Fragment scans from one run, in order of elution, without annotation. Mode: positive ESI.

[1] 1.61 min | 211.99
[97.96, 76], [98.46, 14], [106.96, 62], [107.46, 13], [115.97, 79], [116.47, 14], [118.93, 23], [122.95, 14], [124.92, 14], [124.97, 54], [125.47, 19], [133.98, 100], [134.48, 26], [134.94, 21], [134.98, 16], [135.47, 16], [142.98, 37], [150.91, 14], [156.42, 15], [158.96, 15], [163.96, 23], [165.98, 14], [168.95, 14], [168.98, 16], [172.96, 15], [174.97, 26], [186.97, 17], [193.91, 15]

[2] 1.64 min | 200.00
[96.95, 19], [105.03, 23], [106.08, 19], [113.96, 15], [116.93, 16], [120.95, 31], [122.95, 66], [133.99, 14], [135.04, 16], [137.98, 17], [138.95, 100], [140.96, 72], [141.96, 15], [148.99, 15], [150.96, 26], [152.95, 15], [156.96, 29], [158.97, 80], [168.97, 14], [169.08, 16], [170.96, 15], [174.97, 84], [175.97, 32], [176.98, 47], [177.90, 14], [177.99, 16], [178.98, 15], [195.95, 15]

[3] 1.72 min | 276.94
[102.97, 19], [118.94, 18], [134.94, 100], [158.90, 21], [162.94, 28], [164.92, 17], [174.93, 23], [177.90, 17], [183.91, 17], [184.00, 19], [184.92, 18], [189.93, 23], [190.42, 20], [190.91, 19], [193.92, 25], [194.91, 24], [198.39, 21], [203.92, 23], [211.93, 26], [213.90, 22], [213.91, 19], [216.98, 19], [220.97, 20], [234.90, 17], [237.96, 21], [248.94, 18], [259.42, 21], [259.97, 20]

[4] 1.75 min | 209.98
[88.95, 22], [97.96, 72], [106.96, 34], [107.46, 23], [108.08, 21], [112.46, 23], [115.97, 48], [119.02, 21], [120.95, 17], [124.97, 44], [126.44, 29], [133.98, 100], [134.94, 38], [140.96, 20], [142.98, 28], [143.48, 18], [152.93, 18], [155.46, 25], [156.98, 17], [158.97, 25], [161.90, 23], [163.96, 21], [170.92, 18], [172.96, 24], [176.90, 30], [176.98, 37], [178.89, 17], [186.94, 18]

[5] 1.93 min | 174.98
[90.98, 14], [93.93, 12], [104.94, 18], [107.46, 22], [115.96, 23], [116.93, 39], [120.94, 28], [122.95, 56], [124.97, 17], [125.48, 19], [128.94, 15], [134.94, 28], [136.94, 15], [138.95, 100], [139.00, 17], [139.95, 27], [139.98, 20], [140.96, 38], [142.98, 42], [145.96, 20], [146.59, 17], [150.95, 17], [152.95, 16], [156.96, 72], [157.97, 14], [158.96, 23], [168.96, 17], [174.97, 61]

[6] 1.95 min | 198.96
[110.01, 15], [112.96, 14], [116.04, 21], [116.93, 29], [120.95, 24], [120.99, 15], [122.95, 34], [123.01, 13], [123.95, 13], [134.94, 25], [134.96, 15], [138.95, 33], [139.95, 13], [140.96, 100], [142.95, 13], [152.95, 16], [154.95, 10], [156.96, 70], [157.96, 13], [158.97, 32], [160.91, 13], [168.96, 30], [170.97, 10], [174.97, 45], [176.98, 46], [182.90, 14], [190.90, 13], [194.99, 12]

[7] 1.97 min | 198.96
[112.96, 17], [116.93, 30], [120.95, 46], [122.95, 71], [122.97, 18], [134.94, 33], [138.95, 66], [139.95, 13], [140.96, 100], [141.96, 16], [147.98, 13], [148.95, 13], [150.98, 17], [152.94, 18], [153.96, 15], [156.96, 59], [157.96, 13], [158.97, 65], [161.96, 13], [167.96, 15], [168.92, 13], [170.96, 18], [172.12, 14], [174.97, 54], [175.97, 14], [176.98, 69], [178.92, 15], [195.90, 16]

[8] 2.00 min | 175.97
[66.43, 17], [90.90, 7], [92.95, 11], [95.08, 9], [114.95, 14], [116.00, 16], [116.93, 17], [118.96, 14], [120.94, 28], [122.95, 33], [125.99, 21], [131.97, 19], [134.94, 16], [135.01, 12], [136.97, 16], [138.95, 100], [139.95, 14], [140.96, 52], [141.96, 15], [146.97, 14], [150.96, 17], [155.98, 11], [156.96, 81], [158.96, 17], [159.12, 9], [159.96, 12], [164.98, 17], [175.97, 13]

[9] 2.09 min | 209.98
[88.95, 30], [97.96, 62], [97.99, 15], [106.96, 38], [115.97, 100], [116.47, 16], [117.00, 14], [124.97, 62], [127.04, 18], [127.94, 27], [132.18, 18], [133.98, 45], [134.48, 17], [134.94, 31], [140.96, 27], [142.98, 69], [158.97, 24], [163.90, 19], [163.96, 22], [164.46, 15], [164.48, 14], [168.96, 30], [172.97, 22], [176.98, 22], [186.94, 26], [186.96, 27], [191.94, 15], [194.91, 24]

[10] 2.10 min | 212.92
[49.84, 23], [88.95, 28], [97.96, 66], [106.96, 80], [115.97, 62], [116.47, 43], [116.93, 37], [118.93, 20], [119.92, 20], [120.98, 23], [122.95, 21], [124.97, 100], [131.08, 21], [133.98, 46], [134.94, 46], [135.98, 21], [142.99, 79], [145.95, 22], [146.45, 20], [147.97, 28], [154.96, 20], [163.96, 51], [164.47, 31], [174.97, 22], [185.94, 21], [189.93, 20], [194.91, 45], [212.92, 23]

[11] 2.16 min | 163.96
[88.95, 25], [97.96, 29], [106.96, 54], [107.47, 13], [107.96, 12], [115.97, 57], [116.47, 12], [123.95, 13], [124.97, 59], [125.05, 11], [125.47, 12], [125.97, 13], [125.99, 12], [127.94, 14], [128.44, 12], [133.98, 100], [134.48, 11], [134.94, 16], [136.94, 20], [138.95, 13], [142.98, 35], [143.49, 14], [143.98, 18], [145.95, 29], [146.96, 13], [152.95, 15], [155.98, 13], [163.97, 14]

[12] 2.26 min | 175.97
[100.95, 11], [107.01, 14], [116.93, 33], [117.94, 16], [118.53, 16], [120.95, 27], [121.95, 11], [122.95, 29], [124.97, 18], [128.96, 12], [134.94, 31], [134.98, 19], [136.97, 13], [138.95, 100], [139.95, 15], [140.96, 27], [150.95, 35], [151.95, 11], [152.95, 15], [153.91, 11], [156.96, 95], [157.48, 20], [157.96, 21], [158.97, 45], [163.96, 19], [168.97, 13], [170.96, 14], [175.97, 13]

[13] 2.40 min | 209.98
[97.96, 36], [98.06, 20], [106.97, 17], [107.96, 20], [115.97, 54], [122.95, 39], [124.97, 39], [133.98, 100], [134.44, 24], [134.94, 36], [138.95, 17], [140.96, 44], [142.98, 38], [143.49, 21], [145.96, 20], [150.96, 17], [156.96, 18], [158.97, 28], [161.26, 20], [161.89, 16], [161.96, 20], [163.96, 18], [166.47, 17], [169.97, 16], [172.97, 24], [176.98, 41], [178.92, 20], [204.90, 18]

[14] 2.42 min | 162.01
[88.95, 52], [97.96, 34], [98.93, 12], [101.95, 37], [102.96, 23], [106.96, 58], [107.47, 24], [115.97, 61], [116.47, 16], [116.93, 71], [118.94, 20], [120.94, 15], [120.96, 23], [124.97, 46], [125.47, 22], [125.95, 26], [127.47, 18], [127.94, 14], [130.95, 14], [133.98, 100], [134.94, 32], [136.95, 20], [137.97, 19], [138.95, 15], [141.94, 16], [142.99, 25], [143.98, 16], [155.90, 19]

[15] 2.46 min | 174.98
[88.95, 15], [97.96, 16], [115.97, 13], [116.93, 12], [120.94, 20], [121.95, 9], [122.95, 50], [124.97, 15], [125.54, 13], [133.98, 23], [134.94, 19], [138.81, 9], [138.95, 100], [139.96, 8], [140.96, 37], [145.96, 9], [150.91, 16], [150.95, 13], [152.95, 13], [156.96, 55], [157.97, 9], [158.20, 9], [158.97, 40], [161.93, 12], [166.95, 11], [167.96, 15], [170.97, 14], [174.97, 52]

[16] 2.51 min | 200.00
[96.21, 18], [96.94, 19], [97.99, 15], [113.96, 12], [116.93, 13], [118.95, 19], [120.95, 31], [121.96, 15], [122.95, 100], [131.95, 13], [134.94, 15], [135.94, 13], [139.95, 17], [140.96, 77], [150.95, 15], [152.95, 18], [156.96, 46], [157.97, 19], [158.97, 39], [159.97, 16], [160.96, 13], [174.98, 30], [175.45, 14], [176.98, 46], [179.91, 17], [180.94, 14], [193.98, 15], [194.91, 14]

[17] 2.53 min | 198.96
[95.95, 13], [108.94, 12], [116.93, 11], [116.97, 12], [120.92, 11], [120.95, 25], [122.95, 65], [134.94, 39], [138.95, 82], [139.95, 12], [140.96, 100], [141.97, 12], [144.93, 12], [150.95, 30], [152.95, 12], [154.45, 17], [156.96, 42], [157.96, 12], [158.97, 96], [160.91, 28], [164.97, 11], [167.97, 15], [168.92, 12], [168.97, 27], [171.46, 15], [174.97, 77], [176.98, 35], [192.98, 12]

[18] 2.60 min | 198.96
[88.95, 16], [116.93, 21], [120.95, 30], [122.95, 78], [134.94, 50], [138.95, 100], [139.89, 14], [139.95, 24], [139.96, 16], [140.96, 57], [145.95, 18], [150.95, 29], [151.04, 19], [156.96, 62], [157.02, 14], [158.97, 74], [160.91, 16], [160.98, 15], [168.95, 17], [171.96, 21], [172.46, 17], [173.97, 23], [174.97, 57], [175.97, 17], [176.00, 14], [176.98, 62], [186.90, 15], [196.94, 17]

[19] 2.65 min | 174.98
[89.45, 10], [90.98, 10], [97.96, 15], [98.96, 15], [106.95, 9], [113.96, 13], [116.93, 27], [117.93, 7], [119.95, 10], [120.93, 15], [122.95, 27], [124.97, 15], [125.98, 10], [132.07, 9], [133.98, 7], [134.48, 15], [134.94, 10], [138.95, 100], [139.95, 11], [140.96, 9], [142.98, 15], [150.95, 7], [156.96, 47], [157.96, 22], [158.97, 36], [168.97, 16], [172.92, 10], [174.97, 55]

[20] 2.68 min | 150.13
[93.05, 9], [97.96, 15], [103.06, 11], [104.01, 15], [106.08, 13], [116.06, 8], [116.93, 14], [117.93, 7], [119.91, 13], [120.08, 12], [120.17, 4], [120.40, 4], [120.94, 11], [121.99, 5], [122.10, 9], [122.39, 11], [124.01, 11], [132.08, 12], [133.08, 7], [134.10, 43], [134.95, 15], [135.10, 100], [136.11, 20], [141.97, 6], [146.10, 13], [150.13, 9]

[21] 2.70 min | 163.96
[88.95, 24], [89.45, 13], [92.50, 12], [97.96, 12], [98.46, 24], [99.45, 15], [100.45, 11], [104.01, 13], [105.03, 12], [106.96, 63], [115.97, 59], [116.93, 21], [118.94, 11], [122.01, 13], [124.97, 42], [125.48, 27], [125.97, 19], [127.94, 24], [129.46, 11], [133.98, 100], [134.48, 22], [135.08, 12], [142.98, 37], [143.48, 20], [144.93, 12], [145.95, 14], [152.95, 12], [163.97, 12]

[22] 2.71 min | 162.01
[89.46, 21], [97.96, 38], [101.95, 15], [106.96, 45], [115.97, 31], [116.93, 23], [119.03, 13], [120.94, 13], [121.95, 21], [122.02, 23], [124.97, 24], [131.97, 6], [133.98, 100], [134.48, 26], [134.94, 41], [136.95, 14], [138.93, 5], [140.97, 22], [142.99, 23], [145.95, 23], [146.07, 14], [148.95, 14], [152.95, 20], [156.96, 19]

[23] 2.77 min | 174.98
[95.97, 13], [98.46, 24], [106.96, 22], [116.93, 19], [117.32, 5], [120.94, 16], [121.09, 17], [122.95, 21], [124.49, 9], [133.98, 16], [134.94, 33], [134.98, 19], [135.97, 15], [138.95, 100], [140.96, 26], [142.98, 16], [144.07, 12], [150.96, 27], [152.95, 17], [154.98, 5], [156.96, 31], [157.96, 16], [158.97, 26], [159.71, 9], [168.96, 15], [174.97, 35]

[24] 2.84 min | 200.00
[101.95, 12], [112.96, 11], [116.93, 21], [120.95, 12], [122.95, 71], [131.97, 11], [134.00, 13], [134.94, 18], [135.95, 11], [136.05, 10], [138.95, 66], [139.23, 14], [139.96, 11], [140.96, 69], [141.96, 10], [150.95, 29], [151.47, 10], [156.96, 39], [157.97, 12], [158.97, 100], [159.97, 20], [162.97, 15], [168.96, 20], [170.96, 19], [174.97, 19], [175.97, 21], [176.98, 41], [194.99, 11]

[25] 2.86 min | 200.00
[81.19, 18], [101.95, 19], [105.95, 20], [115.97, 16], [116.93, 33], [118.93, 23], [120.95, 47], [122.95, 86], [123.95, 25], [134.94, 34], [135.95, 16], [138.96, 27], [140.96, 100], [141.96, 16], [142.93, 16], [142.96, 17], [150.95, 60], [152.96, 30], [153.95, 16], [156.96, 47], [158.97, 97], [159.97, 19], [160.98, 22], [166.95, 18], [168.97, 20], [174.97, 57], [175.98, 21], [176.98, 63]

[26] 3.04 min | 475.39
[133.05, 25], [149.04, 26], [175.12, 25], [200.07, 19], [207.07, 100], [208.07, 26], [209.07, 18], [223.06, 46], [225.06, 18], [266.91, 23], [310.36, 22], [322.01, 21], [324.55, 18], [327.88, 16], [333.84, 22], [335.85, 19], [338.88, 18], [341.81, 16], [351.41, 17], [358.89, 24], [362.94, 27], [369.84, 24], [372.85, 18], [378.01, 20], [384.83, 21], [393.79, 21], [473.32, 57], [475.31, 25]

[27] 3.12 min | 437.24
[118.00, 12], [129.11, 10], [172.96, 11], [208.94, 9], [235.08, 11], [239.44, 11], [247.14, 9], [252.18, 10], [253.38, 11], [295.90, 13], [298.02, 8], [299.92, 11], [307.39, 15], [313.83, 11], [323.52, 10], [324.87, 10], [330.37, 9], [331.14, 15], [331.92, 11], [347.90, 10], [356.33, 11], [360.86, 9], [381.86, 12], [400.84, 9], [402.67, 10], [426.83, 12], [437.24, 100], [437.29, 10]

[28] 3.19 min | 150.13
[82.21, 12], [106.07, 12], [116.93, 20], [118.06, 12], [119.07, 10], [120.08, 7], [121.08, 9], [128.99, 9], [133.08, 8], [134.10, 56], [134.94, 14], [135.10, 100], [136.10, 10], [136.98, 10], [137.09, 3], [137.11, 9], [138.96, 8], [139.06, 8], [150.13, 43]

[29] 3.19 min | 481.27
[136.07, 9], [207.03, 12], [211.06, 11], [256.13, 9], [276.89, 9], [292.86, 9], [294.90, 9], [322.07, 13], [327.09, 9], [330.47, 9], [332.84, 9], [337.92, 9], [342.24, 10], [347.32, 8], [368.85, 10], [383.84, 8], [385.85, 9], [387.92, 10], [397.35, 9], [404.78, 9], [413.71, 14], [425.82, 9], [429.48, 11], [438.79, 11], [441.24, 9], [447.38, 10], [481.26, 100], [481.31, 11]

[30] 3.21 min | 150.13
[106.06, 13], [108.90, 17], [116.93, 10], [119.07, 20], [119.97, 7], [120.08, 20], [121.09, 10], [134.10, 56], [134.47, 3], [134.94, 7], [135.10, 100], [135.75, 6], [136.11, 15], [138.09, 7], [138.97, 6], [146.51, 6], [150.13, 12]

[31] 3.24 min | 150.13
[79.66, 11], [100.96, 13], [107.07, 11], [108.09, 9], [116.94, 9], [119.07, 10], [120.08, 21], [122.10, 4], [125.45, 7], [133.08, 7], [134.10, 69], [134.95, 19], [135.10, 100], [136.10, 7], [136.11, 5], [136.11, 11], [150.13, 11]

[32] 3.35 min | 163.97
[88.95, 55], [97.96, 39], [102.96, 21], [106.96, 72], [108.96, 16], [115.95, 18], [115.97, 50], [116.47, 19], [116.93, 36], [116.97, 19], [118.93, 16], [119.07, 17], [122.02, 23], [124.02, 16], [124.98, 50], [126.98, 17], [132.94, 17], [133.98, 100], [134.48, 19], [134.95, 21], [136.01, 17], [136.95, 29], [142.98, 40], [144.99, 15], [145.95, 15], [153.97, 16], [156.47, 20], [164.15, 20]

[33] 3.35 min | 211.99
[97.96, 15], [98.46, 12], [101.99, 11], [106.96, 12], [107.47, 11], [115.97, 17], [124.97, 37], [125.47, 12], [125.97, 15], [126.00, 10], [126.07, 13], [133.98, 100], [134.48, 12], [134.94, 11], [134.97, 12], [136.94, 12], [140.96, 14], [142.98, 21], [143.98, 15], [146.93, 14], [154.96, 16], [157.95, 10], [158.97, 32], [163.96, 25], [172.97, 11], [173.93, 11], [175.95, 11], [193.98, 12]

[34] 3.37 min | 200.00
[101.95, 26], [103.92, 11], [114.01, 13], [116.94, 19], [118.93, 11], [120.95, 12], [122.95, 87], [123.19, 11], [123.95, 12], [126.93, 12], [127.97, 11], [136.96, 11], [138.95, 37], [140.96, 80], [142.45, 10], [150.96, 33], [151.95, 12], [152.95, 12], [156.96, 36], [158.97, 100], [168.96, 26], [173.98, 12], [174.97, 27], [176.98, 59], [177.98, 10], [182.90, 10], [186.93, 11], [195.00, 13]

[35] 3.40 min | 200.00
[97.99, 29], [101.95, 28], [115.96, 15], [115.98, 22], [120.95, 37], [122.95, 60], [128.95, 15], [130.93, 15], [134.94, 24], [138.95, 36], [139.96, 16], [140.96, 100], [141.96, 21], [142.95, 20], [149.99, 17], [150.95, 44], [156.96, 46], [157.96, 14], [158.97, 43], [160.92, 17], [160.97, 16], [161.96, 14], [170.96, 15], [174.97, 47], [175.97, 16], [176.98, 43], [194.91, 27], [195.00, 15]

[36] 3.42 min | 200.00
[101.95, 22], [116.93, 13], [120.95, 13], [122.95, 55], [133.97, 13], [138.95, 41], [139.95, 14], [140.96, 100], [145.96, 14], [150.95, 17], [152.95, 13], [154.16, 14], [156.96, 36], [158.97, 96], [159.97, 14], [160.97, 14], [166.96, 14], [168.97, 25], [169.96, 12], [171.96, 23], [174.97, 37], [175.97, 26], [176.98, 78], [177.02, 15], [177.98, 22], [182.93, 16], [193.06, 13], [194.99, 21]

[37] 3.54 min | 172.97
[88.95, 18], [97.96, 20], [106.96, 21], [114.94, 19], [115.97, 23], [116.93, 34], [117.93, 17], [120.94, 18], [122.97, 20], [125.98, 30], [131.00, 15], [131.97, 18], [132.00, 34], [132.90, 16], [133.98, 35], [134.94, 23], [135.98, 18], [137.06, 18], [138.95, 100], [142.98, 21], [149.98, 15], [150.02, 14], [150.62, 19], [151.01, 16], [155.90, 15], [155.95, 15], [156.96, 64], [170.96, 14]

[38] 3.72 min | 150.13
[52.20, 4], [88.97, 6], [91.95, 7], [97.08, 7], [104.01, 8], [104.06, 5], [106.07, 10], [107.07, 10], [108.08, 7], [116.93, 11], [118.07, 6], [120.08, 20], [120.94, 5], [121.08, 6], [122.06, 5], [129.37, 5], [134.10, 37], [134.12, 5], [134.86, 6], [134.94, 4], [135.10, 100], [135.86, 4], [136.11, 13], [136.82, 4], [136.98, 5], [138.10, 9], [148.12, 5], [150.13, 16]

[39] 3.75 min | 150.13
[94.07, 6], [104.06, 9], [106.06, 7], [107.07, 7], [107.09, 8], [108.07, 7], [110.98, 6], [115.05, 6], [116.93, 4], [118.07, 5], [119.07, 8], [120.08, 22], [121.09, 8], [121.77, 4], [122.10, 7], [126.97, 5], [134.10, 68], [134.94, 7], [135.10, 100], [135.99, 2], [136.06, 8], [136.11, 12], [136.94, 3], [137.93, 3], [143.83, 2], [150.13, 20], [150.24, 2]

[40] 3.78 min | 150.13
[91.06, 7], [93.07, 12], [95.96, 10], [104.95, 5], [105.05, 9], [106.06, 3], [107.07, 5], [110.98, 7], [116.93, 9], [117.93, 6], [119.07, 8], [119.89, 5], [120.08, 11], [120.43, 3], [120.94, 7], [122.09, 4], [134.00, 7], [134.10, 45], [134.95, 9], [135.10, 100], [136.11, 9], [136.15, 4], [136.91, 4], [136.99, 4], [150.12, 22]

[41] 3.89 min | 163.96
[88.95, 15], [97.96, 52], [98.46, 18], [98.96, 15], [99.95, 16], [106.96, 36], [107.96, 15], [108.96, 19], [111.02, 18], [112.00, 19], [115.97, 51], [116.47, 17], [116.93, 24], [119.05, 17], [124.90, 17], [124.97, 100], [125.47, 16], [125.98, 19], [132.94, 16], [133.98, 66], [134.48, 16], [134.94, 18], [134.98, 15], [135.96, 18], [136.11, 17], [142.98, 33], [143.99, 19], [145.95, 16]

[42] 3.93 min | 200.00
[101.95, 21], [106.99, 18], [110.97, 13], [116.93, 12], [116.97, 12], [120.94, 15], [120.95, 40], [122.95, 100], [124.96, 12], [131.97, 11], [132.95, 11], [134.94, 11], [138.95, 24], [139.95, 36], [140.96, 70], [141.03, 13], [145.09, 11], [150.96, 22], [153.46, 14], [156.96, 57], [157.96, 22], [158.97, 64], [168.93, 12], [168.97, 24], [174.97, 34], [175.97, 19], [176.98, 76], [194.91, 21]

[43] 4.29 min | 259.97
[98.99, 18], [106.96, 21], [118.07, 15], [125.97, 17], [128.99, 20], [130.98, 20], [133.98, 15], [134.94, 16], [137.44, 16], [144.93, 18], [146.92, 20], [191.95, 16], [194.90, 17], [198.91, 24], [199.92, 19], [200.92, 100], [202.91, 17], [210.94, 21], [216.93, 25], [218.93, 25], [219.94, 18], [220.93, 17], [230.93, 16], [234.95, 21], [236.95, 69], [238.94, 19], [239.93, 17], [254.96, 19]

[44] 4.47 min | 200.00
[85.93, 10], [101.95, 18], [116.93, 18], [120.95, 11], [121.95, 12], [122.95, 38], [124.95, 10], [129.06, 10], [134.95, 15], [137.02, 9], [138.95, 38], [140.92, 10], [140.96, 100], [152.95, 9], [156.96, 26], [157.97, 9], [158.97, 41], [159.97, 10], [160.92, 10], [160.97, 15], [168.97, 19], [170.10, 11], [170.96, 9], [172.97, 12], [174.97, 26], [175.96, 12], [176.98, 60], [178.98, 9]

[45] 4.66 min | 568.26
[104.11, 16], [121.10, 15], [137.06, 31], [140.96, 14], [181.13, 15], [203.18, 15], [231.17, 17], [249.19, 22], [249.50, 18], [259.17, 14], [260.07, 14], [277.18, 100], [278.19, 23], [351.21, 41], [352.22, 18], [358.36, 15], [383.25, 24], [408.83, 15], [416.54, 15], [418.83, 14], [422.83, 15], [432.85, 17], [441.78, 16], [442.94, 15], [447.88, 21], [451.01, 14], [473.46, 23], [503.08, 14]

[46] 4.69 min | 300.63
[105.07, 14], [107.09, 16], [159.12, 15], [189.58, 14], [196.08, 10], [196.59, 16], [198.59, 14], [199.15, 9], [203.60, 14], [207.60, 18], [213.10, 12], [214.13, 10], [221.63, 14], [222.61, 15], [225.62, 33], [226.12, 10], [230.64, 28], [231.14, 15], [234.62, 48], [235.12, 21], [243.63, 100], [244.13, 58], [244.62, 13], [252.63, 96], [253.14, 27], [253.63, 15], [261.64, 18], [270.64, 13]

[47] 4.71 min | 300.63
[116.97, 21], [162.95, 31], [196.09, 21], [196.59, 24], [201.60, 21], [207.10, 25], [207.60, 22], [212.40, 22], [212.92, 28], [220.86, 23], [225.17, 22], [225.62, 70], [225.95, 22], [228.11, 23], [230.62, 21], [231.14, 22], [234.62, 49], [239.62, 21], [243.63, 94], [244.13, 76], [244.70, 21], [248.88, 25], [248.91, 27], [251.57, 21], [252.63, 100], [253.14, 33], [258.60, 21], [261.64, 38]

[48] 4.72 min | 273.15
[93.07, 37], [98.96, 21], [107.09, 23], [113.99, 27], [118.00, 37], [167.08, 23], [180.58, 24], [182.94, 24], [187.58, 25], [195.58, 25], [198.59, 25], [203.62, 40], [212.63, 23], [214.95, 24], [215.88, 22], [222.14, 24], [224.93, 25], [225.61, 21], [230.62, 22], [230.64, 41], [231.14, 24], [234.62, 64], [243.63, 100], [244.13, 28], [252.64, 45], [253.14, 22], [253.64, 23], [263.91, 22]

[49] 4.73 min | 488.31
[129.10, 10], [179.07, 10], [210.13, 9], [284.90, 9], [294.90, 12], [313.33, 10], [314.22, 10], [314.84, 8], [328.85, 9], [330.89, 13], [341.23, 8], [344.88, 9], [355.84, 10], [377.34, 10], [380.37, 11], [383.57, 10], [386.86, 8], [390.43, 10], [390.89, 10], [404.79, 9], [412.28, 9], [415.28, 9], [446.80, 10], [452.25, 8], [457.22, 8], [470.26, 8], [470.30, 9], [488.30, 100]

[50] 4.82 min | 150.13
[92.05, 3], [95.07, 4], [104.01, 4], [105.06, 5], [107.08, 5], [108.08, 6], [116.93, 16], [117.08, 7], [118.07, 6], [119.07, 4], [120.08, 32], [121.08, 9], [122.30, 3], [126.44, 4], [130.18, 3], [132.08, 6], [134.10, 78], [134.28, 3], [134.94, 6], [135.10, 100], [135.14, 5], [136.11, 21], [138.02, 4], [148.12, 6], [149.96, 4], [150.02, 4], [150.08, 4], [150.13, 13]

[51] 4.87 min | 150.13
[105.06, 6], [106.06, 5], [107.07, 6], [108.08, 7], [109.07, 4], [116.93, 5], [117.07, 5], [119.08, 8], [120.05, 6], [120.08, 29], [121.08, 5], [122.06, 6], [123.10, 6], [132.08, 6], [134.10, 65], [134.13, 8], [134.43, 5], [134.53, 3], [135.10, 100], [135.13, 5], [135.26, 4], [136.11, 18], [136.54, 4], [136.81, 4], [138.95, 5], [148.11, 5], [149.91, 3], [150.13, 7]

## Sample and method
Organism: Acropora yongei
MS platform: maXis
Preparation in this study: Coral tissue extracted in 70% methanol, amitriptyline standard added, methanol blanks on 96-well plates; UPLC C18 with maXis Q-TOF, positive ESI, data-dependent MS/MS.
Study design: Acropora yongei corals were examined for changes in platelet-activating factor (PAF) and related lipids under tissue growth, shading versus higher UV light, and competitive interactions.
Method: C18 UPLC, positive ESI, maXis Q-TOF
Extract: 70% methanol
Material: coral tissue extract
Project: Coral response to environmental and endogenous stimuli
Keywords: coral, bleaching, growth, ontogeny
Repository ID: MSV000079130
